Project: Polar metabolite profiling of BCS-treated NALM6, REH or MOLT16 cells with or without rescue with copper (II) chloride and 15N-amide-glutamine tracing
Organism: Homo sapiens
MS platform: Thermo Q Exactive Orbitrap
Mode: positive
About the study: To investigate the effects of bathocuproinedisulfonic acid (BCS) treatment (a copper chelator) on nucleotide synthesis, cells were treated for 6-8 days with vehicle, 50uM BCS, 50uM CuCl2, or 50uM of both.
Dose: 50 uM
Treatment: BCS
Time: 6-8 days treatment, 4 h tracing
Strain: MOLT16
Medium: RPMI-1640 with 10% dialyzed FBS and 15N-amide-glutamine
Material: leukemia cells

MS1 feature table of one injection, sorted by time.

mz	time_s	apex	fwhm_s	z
245.114	75	2.5e5	11	-
189.114	75	2.4e5	82	-
155.082	75	2.4e5	42	-
133.080	75	2.4e5	139	-
196.108	75	2.4e5	12	-
192.088	75	2.3e5	30	-
235.130	75	2.3e5	23	-
248.114	75	2.2e5	12	-
219.124	75	2.2e5	8	-
261.145	75	2.0e5	8	-
180.077	75	2.0e5	15	-
251.125	75	2.0e5	24	-
157.097	75	1.9e5	24	-
173.082	75	1.9e5	17	-
154.061	75	1.9e5	56	-
214.109	75	1.9e5	17	-
227.114	75	1.8e5	20	-
235.119	75	1.8e5	11	-
153.066	75	1.7e5	29	-
275.124	75	1.7e5	21	-
225.098	75	1.7e5	27	-
174.088	75	1.7e5	18	-
263.124	75	1.6e5	39	-
256.130	75	1.6e5	21	-
244.119	75	1.5e5	66	-
160.072	75	1.5e5	54	-
174.078	75	1.4e5	30	-
260.125	75	1.4e5	30	-
277.140	75	1.4e5	48	-
254.124	75	1.4e5	32	-
157.072	75	1.4e5	62	-
266.124	75	1.4e5	26	-
240.109	75	1.4e5	71	-
225.135	75	1.3e5	56	-
271.130	75	1.3e5	48	-
286.140	75	1.3e5	30	-
252.109	75	1.3e5	45	-
198.124	75	1.3e5	45	-
135.056	75	1.3e5	96	-
274.141	75	1.2e5	18	-
241.119	75	1.2e5	51	-
257.114	75	1.2e5	33	-
196.083	75	1.2e5	32	-
160.087	75	1.2e5	27	-
184.072	75	1.2e5	39	-
159.077	75	1.1e5	27	-
231.099	75	1.1e5	47	-
248.150	75	1.1e5	15	-
261.109	75	1.0e5	45	-
159.088	75	9.8e4	12	-
186.124	75	9.6e4	35	-
260.113	75	9.5e4	29	-
113.082	75	8.9e4	18	-
258.145	75	8.6e4	29	-
212.103	75	8.6e4	26	-
223.130	75	8.2e4	12	-
86.073	76	1.1e5	6	-
98.060	76	8.2e4	24	-
86.084	78	5.4e5	20	-
129.122	78	1.3e5	30	-
237.164	78	1.1e5	72	-
88.095	78	1.1e5	59	-
245.150	78	8.1e4	47	-
152.082	85	7.7e5	78	-
175.098	85	5.0e5	53	-
197.104	85	5.0e5	39	-
102.066	85	4.9e5	21	-
168.113	85	4.8e5	55	-
206.104	85	4.6e5	44	-
185.104	85	3.2e5	62	-
236.114	85	3.0e5	9	-
224.114	85	2.8e5	35	-
178.098	85	2.6e5	9	-
139.062	85	2.6e5	32	-
222.135	85	2.5e5	43	-
223.119	85	2.3e5	11	-
221.103	85	2.2e5	27	-
222.099	85	2.2e5	14	-
210.099	85	2.0e5	38	-
173.104	85	1.9e5	14	-
200.093	85	1.4e5	44	-
153.103	85	1.3e5	39	-
289.140	85	1.3e5	81	-
138.078	85	1.3e5	38	-
239.114	85	1.2e5	38	-
99.068	85	1.2e5	11	-
208.083	85	1.2e5	42	-
149.071	85	1.1e5	75	-
187.119	85	1.1e5	14	-
159.088	85	1.0e5	12	-
255.135	85	9.6e4	20	-
258.134	85	9.6e4	14	-
201.114	85	9.5e4	17	-
193.073	85	9.4e4	17	-
147.067	85	8.9e4	39	-
147.077	85	8.7e4	24	-
274.140	85	8.6e4	9	-
215.114	85	8.4e4	6	-
285.145	85	8.2e4	9	-
124.083	87	5.0e5	49	-
161.165	91	8.6e4	27	-
182.191	96	4.5e5	42	-
836.537	102	1.0e6	13	1
814.556	102	7.0e5	13	1
909.544	102	2.8e5	10	-
605.550	102	2.3e5	12	-
100.509	102	1.9e5	7	-
930.605	102	1.6e5	7	-
887.560	103	7.9e5	13	1
840.567	103	7.9e5	19	1
788.541	103	5.2e5	13	1
902.391	103	5.2e5	10	1
880.585	103	3.1e5	15	-
86.950	103	2.4e5	28	-
87.398	103	2.2e5	18	-
577.518	103	2.0e5	12	-
932.621	103	1.8e5	9	-
234.098	103	1.8e5	7	-
204.088	103	1.7e5	10	-
762.523	105	5.1e5	16	1
663.452	105	4.8e5	21	-
449.336	105	4.1e5	15	-
674.282	105	3.8e5	12	-
902.572	105	3.5e5	16	1
876.554	105	3.5e5	10	-
85.398	105	3.3e5	6	-
654.330	105	3.0e5	12	1
520.510	105	2.8e5	26	-
89.841	105	2.8e5	7	-
256.850	105	2.6e5	19	-
882.599	105	2.5e5	21	-
691.309	105	2.2e5	9	-
684.198	105	1.9e5	10	-
676.297	105	1.9e5	10	-
901.341	105	1.5e5	9	-
625.515	105	1.4e5	6	-
766.532	106	8.5e5	29	1
794.564	106	8.0e5	29	1
856.578	106	5.5e5	18	1
771.600	106	4.9e5	25	-
680.475	106	4.9e5	16	1
777.555	106	4.2e5	25	-
436.341	106	4.2e5	20	-
839.626	106	4.1e5	16	-
819.606	106	3.6e5	22	-
84.284	106	3.2e5	7	-
918.370	106	2.8e5	10	-
81.505	106	2.8e5	9	-
823.637	106	2.6e5	31	-
824.648	106	2.4e5	22	-
81.618	106	2.0e5	6	-
603.535	106	1.7e5	7	-
778.568	108	9.2e5	31	1
538.521	108	8.5e5	19	1
830.567	108	7.7e5	25	1
754.564	108	7.5e5	29	1
814.627	108	5.6e5	23	1
754.530	108	4.1e5	31	1
90.066	108	4.0e5	23	-
764.552	108	2.9e5	26	-
536.505	108	2.8e5	18	-
800.611	108	2.7e5	28	-
700.568	108	2.5e5	29	-
85.394	108	2.3e5	35	-
742.572	108	1.8e5	13	-
820.618	109	9.1e5	23	1
773.582	109	5.2e5	26	-
740.520	109	4.8e5	20	1
858.593	109	4.3e5	17	1
284.069	109	3.3e5	26	-
738.540	109	3.0e5	31	-
804.548	109	2.8e5	17	-
706.570	109	2.3e5	29	-
774.537	109	2.2e5	22	-
87.511	109	2.2e5	28	-
90.178	109	1.9e5	23	-
89.954	109	1.7e5	13	-
816.572	109	1.6e5	12	-
758.215	109	1.5e5	9	-
84.620	111	9.8e5	28	-
756.547	111	9.7e5	26	1
81.394	111	8.9e5	26	-
780.584	111	8.1e5	32	1
384.771	111	7.8e5	23	-
744.552	111	7.6e5	26	1
776.552	111	7.1e5	40	-
818.602	111	6.7e5	23	-
716.555	111	6.3e5	26	1
86.951	111	6.1e5	22	-
87.399	111	5.1e5	23	-
854.563	111	4.7e5	19	1
312.325	111	4.3e5	15	-
85.398	111	4.3e5	16	-
84.285	111	4.1e5	18	-
312.100	111	4.0e5	26	-
89.842	111	3.7e5	19	-
466.175	111	3.7e5	17	-
81.506	111	3.7e5	23	-
690.536	111	3.2e5	13	-
81.618	111	3.0e5	25	-
81.393	111	2.9e5	32	-
87.063	111	2.9e5	20	-
84.619	111	2.7e5	34	-
576.409	111	2.4e5	26	-
773.546	111	2.3e5	17	-
84.732	111	2.2e5	29	-
80.502	111	2.1e5	29	-
88.289	111	2.1e5	28	-
184.070	111	2.1e5	31	-
722.507	111	2.0e5	51	-
708.485	111	1.9e5	15	-
737.577	111	1.7e5	12	-
449.149	111	1.7e5	10	-
87.175	111	1.6e5	15	-
88.513	111	1.6e5	9	-
167.034	111	1.5e5	12	-
85.174	111	1.5e5	12	-
81.730	111	1.5e5	15	-
692.518	111	1.4e5	13	-
712.523	111	1.4e5	12	-
82.955	111	1.4e5	12	-
813.615	112	8.3e5	28	-
796.579	112	6.8e5	26	1
184.074	112	6.3e5	35	-
772.614	112	5.7e5	25	1
336.325	112	4.9e5	25	-
822.633	112	4.8e5	31	-
190.050	112	4.7e5	25	-
704.519	112	4.5e5	26	-
354.336	112	2.5e5	25	-
406.999	112	2.1e5	12	-
342.190	112	1.9e5	9	-
678.502	112	1.6e5	12	-
163.112	112	1.6e5	9	-
82.951	112	1.5e5	17	-
177.077	112	1.3e5	12	-
772.579	113	9.8e5	26	-
728.520	113	7.0e5	19	1
692.554	113	6.9e5	25	1
295.189	113	3.7e5	13	-
421.317	113	3.2e5	22	-
79.841	113	2.1e5	26	-
796.540	113	2.0e5	16	-
313.320	113	1.9e5	12	-
742.534	113	1.6e5	23	-
749.615	113	1.6e5	12	-
701.554	115	1.0e6	22	1
718.535	115	8.3e5	34	1
736.574	115	8.1e5	53	-
84.507	115	6.0e5	17	-
352.320	115	5.2e5	26	-
772.542	115	4.9e5	17	-
329.004	115	4.6e5	29	-
401.340	115	4.2e5	19	-
385.273	115	3.7e5	17	-
620.434	115	3.2e5	22	-
774.630	115	2.9e5	31	-
87.623	115	2.4e5	29	-
387.192	115	2.3e5	25	-
78.174	115	2.2e5	32	-
798.593	115	2.2e5	29	-
650.437	115	2.1e5	12	-
731.603	115	2.0e5	26	-
237.112	115	2.0e5	12	-
760.634	115	2.0e5	25	-
269.210	115	1.9e5	16	-
554.286	115	1.7e5	13	-
870.991	115	1.7e5	13	-
556.301	115	1.7e5	7	-
453.368	115	1.6e5	15	-
284.294	115	1.4e5	7	-
78.503	115	1.4e5	15	-
83.617	115	1.3e5	13	-
720.550	116	9.0e5	35	1
470.068	116	6.3e5	19	-
441.126	116	5.1e5	19	1
664.459	116	4.1e5	22	-
689.555	116	3.3e5	26	-
675.538	116	3.3e5	23	-
209.118	116	2.4e5	16	-
705.522	116	2.1e5	26	-
255.122	116	2.1e5	12	-
352.159	116	2.0e5	9	-
293.174	116	2.0e5	16	-
308.279	116	1.6e5	16	-
799.633	116	1.4e5	17	-
572.334	116	1.4e5	19	-
88.022	116	1.3e5	28	-
118.065	118	6.9e5	34	-
105.034	118	5.4e5	29	-
475.087	118	5.3e5	26	1
530.289	118	5.1e5	19	1
243.182	118	4.8e5	18	-
221.117	118	2.4e5	13	-
476.004	118	2.2e5	26	-
501.116	118	2.1e5	19	-
401.206	118	2.0e5	34	-
813.679	118	1.9e5	62	-
388.211	118	1.8e5	20	-
193.123	118	1.7e5	15	-
327.007	119	3.3e5	29	-
373.174	119	2.5e5	32	-
309.226	119	2.3e5	31	-
818.636	119	2.2e5	7	-
205.159	119	1.8e5	31	-
195.138	119	1.8e5	9	-
362.758	119	1.3e5	13	-
234.134	121	1.3e5	15	-
209.154	122	3.0e5	35	-
266.075	122	2.7e5	26	-
114.103	122	1.9e5	10	-
332.069	122	1.8e5	19	-
206.140	122	1.7e5	7	-
243.684	122	1.6e5	15	-
77.039	122	1.5e5	10	-
496.340	124	9.6e5	25	1
264.078	124	9.5e5	18	-
522.356	124	5.7e5	19	-
369.350	124	3.2e5	25	-
544.342	124	2.1e5	23	-
167.107	124	1.8e5	28	-
218.104	124	1.7e5	16	-
288.253	124	1.6e5	18	-
265.179	124	1.4e5	16	-
295.210	124	1.1e5	10	-
251.185	125	4.7e5	25	-
211.170	125	2.0e5	39	-
477.084	125	1.8e5	22	-
702.536	125	1.8e5	15	-
229.119	125	1.2e5	9	-
176.071	127	7.8e5	31	-
116.082	127	2.0e5	9	-
378.986	127	2.0e5	23	-
101.035	127	2.0e5	22	-
269.138	127	1.9e5	18	-
318.053	127	1.9e5	22	-
195.088	127	1.9e5	10	-
233.114	127	1.8e5	10	-
502.293	127	1.8e5	16	-
111.067	127	1.7e5	13	-
144.113	127	1.7e5	7	-
357.087	127	1.6e5	22	-
123.075	127	1.5e5	12	-
127.106	127	1.5e5	25	-
180.088	127	1.4e5	10	-
163.133	128	2.4e5	94	-
192.139	128	1.6e5	21	-
175.148	128	1.6e5	16	-
265.081	128	1.3e5	9	-
403.124	129	5.7e5	44	-
198.186	129	4.1e5	28	-
260.258	129	1.9e5	19	-
520.334	129	1.4e5	12	-
741.524	129	1.4e5	15	-
163.148	129	1.4e5	18	-
216.196	131	2.8e5	21	-
432.279	131	2.0e5	18	-
250.063	131	1.9e5	15	-
231.135	131	1.6e5	13	-
473.083	131	1.5e5	15	-
476.306	131	1.5e5	10	-
178.159	131	1.4e5	12	-
380.036	132	8.9e5	26	-
309.126	132	3.0e5	19	-
193.159	132	1.9e5	32	-
343.294	134	3.7e5	22	-
229.199	134	3.3e5	64	-
358.367	134	3.0e5	48	-
330.053	134	2.7e5	29	-
211.097	134	2.2e5	22	-
410.325	134	1.7e5	12	-
514.140	134	1.6e5	12	-
225.196	134	1.6e5	18	-
284.294	134	1.4e5	19	-
357.278	134	1.2e5	10	-
153.091	134	1.1e5	12	-
388.253	135	3.0e5	16	-
302.242	135	2.6e5	16	-
193.144	135	2.6e5	16	-
242.175	135	1.6e5	22	-
208.170	135	1.5e5	18	-
236.047	135	1.3e5	13	-
155.107	135	1.1e5	12	-
230.175	137	2.8e5	16	-
180.175	137	1.9e5	21	-
461.358	137	1.6e5	35	-
297.134	137	1.5e5	15	-
212.165	138	6.7e5	15	-
444.379	138	1.8e5	31	-
400.242	138	1.6e5	10	-
281.139	138	1.6e5	25	-
344.227	140	4.2e5	21	-
783.602	140	1.2e5	12	-
300.201	141	5.9e5	16	-
232.108	141	2.3e5	50	-
427.095	141	2.3e5	6	-
721.504	141	1.2e5	12	-
247.088	141	1.1e5	15	-
222.032	143	5.5e5	13	-
283.174	143	4.0e5	18	-
